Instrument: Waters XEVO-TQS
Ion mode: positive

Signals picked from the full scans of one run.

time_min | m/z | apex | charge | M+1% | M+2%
2.43 | 453.659 | 1.3e8 | - | - | -
2.43 | 453.723 | 1.3e8 | - | - | -
2.43 | 453.787 | 1.3e8 | - | - | -
2.43 | 453.595 | 1.3e8 | - | - | -
2.43 | 452.827 | 1.3e8 | - | - | -
2.43 | 452.891 | 1.3e8 | - | - | -
2.43 | 452.955 | 1.3e8 | - | - | -
2.43 | 453.019 | 1.3e8 | - | - | -
2.43 | 453.083 | 1.3e8 | - | - | -
2.43 | 453.147 | 1.3e8 | - | - | -
2.43 | 453.211 | 1.3e8 | - | - | -
2.43 | 453.275 | 1.3e8 | - | - | -
2.43 | 453.339 | 1.3e8 | - | - | -
2.43 | 453.403 | 1.3e8 | - | - | -
2.43 | 453.467 | 1.3e8 | - | - | -
2.43 | 453.531 | 1.3e8 | - | - | -
2.43 | 453.851 | 1.3e8 | - | - | -
2.43 | 453.915 | 1.3e8 | - | - | -
5.76 | 219.498 | 1.3e8 | - | - | -
5.76 | 219.434 | 1.3e8 | - | - | -
5.76 | 219.369 | 1.3e8 | - | - | -
5.76 | 219.305 | 1.3e8 | - | - | -
5.76 | 219.241 | 1.3e8 | - | - | -
5.76 | 219.177 | 1.3e8 | - | - | -
5.76 | 219.113 | 1.3e8 | - | - | -
5.76 | 219.049 | 1.3e8 | - | - | -
5.76 | 218.985 | 1.3e8 | - | - | -
5.76 | 218.921 | 1.3e8 | - | - | -
5.76 | 218.857 | 1.3e8 | - | - | -
5.76 | 218.793 | 1.3e8 | - | - | -
5.76 | 218.729 | 1.3e8 | - | - | -
5.76 | 218.665 | 1.3e8 | - | - | -
5.76 | 276.937 | 1.3e8 | - | - | -
5.76 | 277.001 | 1.3e8 | - | - | -
5.76 | 277.065 | 1.3e8 | - | - | -
5.76 | 277.129 | 1.3e8 | - | - | -
5.76 | 219.562 | 1.3e8 | - | - | -
5.76 | 219.626 | 1.3e8 | - | - | -
5.76 | 220.522 | 1.3e8 | - | - | -
5.76 | 220.458 | 1.3e8 | - | - | -
